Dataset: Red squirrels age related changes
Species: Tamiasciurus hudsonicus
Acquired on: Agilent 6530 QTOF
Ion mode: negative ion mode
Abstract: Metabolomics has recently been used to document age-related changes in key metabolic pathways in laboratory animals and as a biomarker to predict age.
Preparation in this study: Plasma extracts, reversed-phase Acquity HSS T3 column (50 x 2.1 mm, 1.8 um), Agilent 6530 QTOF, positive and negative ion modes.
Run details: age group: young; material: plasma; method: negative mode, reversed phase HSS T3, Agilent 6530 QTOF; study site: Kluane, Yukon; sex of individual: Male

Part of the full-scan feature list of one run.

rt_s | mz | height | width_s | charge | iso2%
520 | 221.133 | 3.6e3 | 6 | 1 | -
520 | 175.096 | 2.1e3 | 7 | - | -
520 | 791.198 | 1.3e3 | 7 | 1 | -
521 | 775.227 | 3.2e3 | 7 | 1 | 20
521 | 521.239 | 1.9e3 | 5 | 1 | -
521 | 175.098 | 1.7e3 | 8 | - | -
521 | 894.814 | 1.2e3 | 6 | 2 | -
521 | 510.973 | 1.2e3 | 6 | - | -
521 | 443.107 | 1.7e3 | 6 | - | -
522 | 491.062 | 1.4e3 | 10 | 1 | -
522 | 475.092 | 5.0e3 | 6 | - | -
522 | 405.091 | 4.5e3 | 5 | - | -
522 | 781.222 | 4.3e3 | 4 | 1 | -
522 | 771.218 | 2.2e3 | 5 | 1 | 48
522 | 479.111 | 1.7e3 | 10 | - | -
522 | 565.988 | 1.4e3 | 5 | - | -
522 | 843.214 | 1.2e3 | 5 | 1 | -
523 | 783.173 | 1.5e3 | 2 | - | -
523 | 481.110 | 4.6e3 | 6 | 1 | -
524 | 187.098 | 2.3e3 | 5 | - | -
524 | 471.077 | 2.7e3 | 5 | 1 | -
524 | 157.086 | 1.4e3 | 8 | - | -
526 | 204.066 | 2.8e3 | 5 | - | -
531 | 145.087 | 1.5e3 | 6 | - | -
533 | 143.071 | 1.7e3 | 8 | - | -
533 | 217.107 | 2.2e3 | 9 | - | -
534 | 413.076 | 6.6e3 | 4 | 1 | -
534 | 179.053 | 1.2e3 | 4 | - | -
534 | 236.092 | 2.9e3 | 5 | - | -
535 | 343.086 | 1.5e3 | 8 | - | -
536 | 255.822 | 2.3e3 | 16 | - | -
536 | 359.131 | 1.3e3 | 4 | - | -
536 | 349.107 | 1.2e3 | 4 | - | -
541 | 236.056 | 4.3e3 | 4 | 1 | -
544 | 159.102 | 6.6e3 | 5 | 1 | -
544 | 477.108 | 2.3e3 | 5 | 1 | -
544 | 509.988 | 1.4e3 | 5 | 1 | 39
544 | 473.094 | 2.3e3 | 5 | 1 | -
544 | 473.023 | 2.2e3 | 4 | 1 | 71
544 | 348.319 | 1.8e3 | 4 | - | -
544 | 393.154 | 1.3e3 | 5 | - | -
544 | 463.067 | 1.2e3 | 5 | - | -
545 | 368.098 | 5.0e3 | 5 | 1 | -
545 | 483.125 | 3.5e3 | 5 | 1 | -
545 | 775.246 | 1.6e3 | 4 | 1 | 38
545 | 507.991 | 1.3e3 | 6 | - | -
550 | 345.123 | 2.0e3 | 8 | 1 | -
553 | 132.867 | 2.0e3 | 453 | - | -
554 | 179.052 | 1.3e3 | 5 | - | -
555 | 190.927 | 1.3e3 | 10 | - | -
557 | 345.129 | 1.4e3 | 6 | - | -
558 | 363.181 | 1.3e3 | 4 | - | -
559 | 361.097 | 3.5e3 | 8 | 1 | -
562 | 242.943 | 1.4e3 | 40 | - | -
563 | 345.132 | 1.2e3 | 3 | - | -
564 | 346.135 | 1.3e3 | 2 | - | -
567 | 343.088 | 1.5e3 | 9 | - | -
568 | 349.107 | 2.6e3 | 5 | - | -
568 | 313.130 | 1.7e3 | 4 | - | -
569 | 229.109 | 1.2e3 | 5 | - | -
571 | 313.997 | 1.4e3 | 13 | - | -
572 | 201.113 | 1.7e3 | 4 | - | -
572 | 207.051 | 1.5e3 | 59 | - | -
574 | 345.131 | 3.0e3 | 4 | - | -
575 | 220.062 | 2.4e3 | 5 | 1 | -
576 | 401.177 | 1.3e3 | 4 | - | -
578 | 207.047 | 1.4e3 | 5 | - | -
579 | 134.865 | 2.0e3 | 173 | - | -
579 | 347.148 | 1.3e3 | 5 | - | -
582 | 175.097 | 3.1e3 | 6 | - | -
583 | 267.124 | 4.1e3 | 5 | 1 | -
587 | 189.112 | 1.8e3 | 6 | - | -
589 | 239.058 | 2.2e3 | 4 | - | -
589 | 285.061 | 1.6e3 | 5 | - | -
589 | 245.150 | 1.3e3 | 6 | - | -
590 | 167.035 | 1.2e3 | 5 | - | -
590 | 327.144 | 1.7e3 | 4 | - | -
591 | 317.116 | 3.9e3 | 5 | 1 | 39
591 | 203.128 | 2.5e3 | 5 | 1 | -
591 | 217.108 | 5.9e3 | 5 | 1 | -
595 | 259.119 | 1.6e3 | 7 | - | -
604 | 218.045 | 2.5e3 | 6 | - | -
605 | 429.177 | 3.4e3 | 5 | 1 | -
606 | 207.051 | 1.4e3 | 91 | - | -
606 | 311.114 | 4.3e3 | 5 | 1 | -
606 | 281.082 | 4.3e3 | 6 | 1 | -
607 | 295.119 | 1.5e3 | 6 | - | -
608 | 562.295 | 1.3e3 | 4 | 1 | -
609 | 299.149 | 1.4e3 | 4 | - | -
610 | 327.145 | 5.6e3 | 4 | 1 | -
610 | 317.116 | 4.5e3 | 5 | 1 | 39
611 | 234.041 | 1.3e3 | 5 | - | -
612 | 189.113 | 2.1e3 | 4 | - | -
613 | 218.045 | 1.2e3 | 5 | - | -
614 | 187.097 | 1.2e3 | 7 | - | -
614 | 215.868 | 1.2e3 | 58 | - | -
614 | 235.925 | 1.2e3 | 84 | - | -
615 | 190.928 | 1.6e3 | 107 | - | -
619 | 145.087 | 6.9e3 | 6 | - | -
619 | 302.080 | 6.2e3 | 5 | 1 | 30
619 | 266.103 | 6.1e3 | 5 | 1 | -
620 | 249.039 | 1.4e3 | 8 | - | -
621 | 211.024 | 4.7e3 | 28 | - | -
630 | 255.123 | 1.2e3 | 5 | - | -
631 | 295.119 | 4.5e3 | 5 | 1 | 11
633 | 261.133 | 1.9e3 | 5 | - | -
634 | 221.946 | 1.5e3 | 97 | - | -
634 | 261.136 | 1.2e3 | 5 | - | -
635 | 345.104 | 2.4e3 | 9 | - | -
637 | 413.073 | 1.7e3 | 5 | - | -
639 | 203.129 | 3.8e3 | 5 | - | -
639 | 247.022 | 5.4e3 | 6 | 1 | -
639 | 381.061 | 1.4e3 | 6 | 1 | -
640 | 236.993 | 4.0e3 | 6 | 1 | 38
640 | 381.057 | 2.2e3 | 4 | 1 | -
640 | 264.012 | 2.1e3 | 6 | - | -
640 | 135.044 | 2.2e3 | 5 | - | -
642 | 473.146 | 2.8e3 | 5 | 1 | -
645 | 295.119 | 1.9e3 | 6 | - | -
645 | 525.234 | 1.3e3 | 5 | - | -
645 | 302.107 | 2.8e3 | 5 | 1 | -
647 | 205.839 | 3.2e3 | 109 | - | -
647 | 242.944 | 1.6e3 | 92 | - | -
649 | 179.054 | 1.3e3 | 41 | - | -
649 | 190.928 | 1.7e3 | 28 | - | -
650 | 207.836 | 2.5e3 | 109 | - | -
651 | 487.306 | 1.9e3 | 9 | 1 | -
651 | 207.928 | 1.5e3 | 5 | - | -
651 | 313.129 | 5.4e3 | 6 | 1 | -
655 | 363.181 | 1.8e3 | 5 | 1 | -
656 | 277.068 | 3.2e3 | 6 | - | -
656 | 261.021 | 1.2e3 | 6 | - | -
656 | 419.167 | 3.9e3 | 4 | 1 | -
656 | 349.937 | 1.7e3 | 5 | - | -
656 | 347.940 | 1.7e3 | 5 | - | -
656 | 441.149 | 1.5e3 | 5 | - | -
656 | 399.164 | 1.2e3 | 4 | - | -
657 | 223.074 | 5.2e3 | 4 | 1 | 46
657 | 160.842 | 4.2e3 | 10 | - | -
657 | 276.994 | 2.2e3 | 4 | - | -
657 | 413.150 | 1.9e3 | 4 | - | -
657 | 164.836 | 1.4e3 | 8 | - | -
657 | 441.153 | 1.4e3 | 5 | - | -
657 | 311.963 | 3.8e3 | 5 | 1 | 62
657 | 125.097 | 3.4e3 | 5 | - | -
657 | 245.056 | 3.1e3 | 6 | - | -
657 | 271.049 | 2.7e3 | 5 | - | -
657 | 267.039 | 1.9e3 | 7 | - | -
658 | 162.839 | 4.1e3 | 8 | - | -
658 | 343.086 | 3.2e3 | 13 | 1 | -
662 | 149.060 | 1.6e3 | 6 | - | -
667 | 231.123 | 4.6e3 | 5 | 1 | -
668 | 485.168 | 1.3e3 | 5 | - | -
672 | 227.129 | 1.4e3 | 4 | - | -
673 | 359.172 | 3.8e3 | 5 | 1 | -
674 | 203.128 | 4.6e3 | 6 | 1 | -
674 | 207.075 | 2.4e3 | 4 | - | -
674 | 242.944 | 1.6e3 | 23 | - | -
674 | 137.036 | 1.3e3 | 5 | - | -
676 | 263.129 | 2.2e3 | 5 | 1 | -
676 | 265.851 | 1.2e3 | 20 | - | -
678 | 248.961 | 1.3e3 | 57 | - | -
680 | 423.201 | 3.2e3 | 5 | 1 | -
680 | 413.174 | 3.4e3 | 5 | 1 | 43
680 | 190.928 | 1.6e3 | 32 | - | -
682 | 359.172 | 2.2e3 | 5 | 1 | -
683 | 207.931 | 1.5e3 | 142 | - | -
686 | 219.846 | 1.5e3 | 24 | - | -
689 | 277.107 | 1.3e3 | 2 | - | -
690 | 190.930 | 1.6e3 | 4 | - | -
690 | 221.947 | 1.8e3 | 24 | - | -
691 | 309.101 | 1.4e3 | 13 | - | -
691 | 209.834 | 1.2e3 | 32 | - | -
692 | 215.129 | 1.9e3 | 4 | - | -
694 | 241.106 | 1.3e3 | 5 | - | -
697 | 423.167 | 1.7e3 | 6 | 1 | -
698 | 445.190 | 2.5e3 | 10 | 1 | -
698 | 235.925 | 1.2e3 | 72 | - | -
699 | 525.235 | 1.7e3 | 6 | 1 | -
701 | 345.156 | 2.6e3 | 7 | - | -
702 | 345.154 | 2.7e3 | 6 | - | -
703 | 243.123 | 4.9e3 | 5 | 1 | -
704 | 235.025 | 3.0e3 | 22 | - | -
705 | 207.051 | 1.3e3 | 33 | - | -
705 | 359.171 | 3.0e3 | 5 | - | -
706 | 509.239 | 2.2e3 | 5 | 1 | -
711 | 221.946 | 1.5e3 | 20 | - | -
712 | 427.162 | 3.6e3 | 6 | 1 | -
714 | 159.102 | 7.0e3 | 5 | 1 | -
715 | 345.156 | 1.5e3 | 6 | - | -
716 | 207.051 | 1.2e3 | 62 | - | -
717 | 229.108 | 2.5e3 | 6 | - | -
719 | 245.139 | 1.6e3 | 5 | - | -
720 | 443.192 | 6.3e3 | 4 | 1 | 9
720 | 273.170 | 2.2e3 | 5 | - | -
721 | 359.131 | 4.1e3 | 3 | - | -
722 | 243.123 | 1.5e3 | 5 | - | -
722 | 207.836 | 3.3e3 | 67 | - | -
723 | 325.129 | 3.1e3 | 4 | 1 | -
723 | 361.108 | 1.8e3 | 5 | - | -
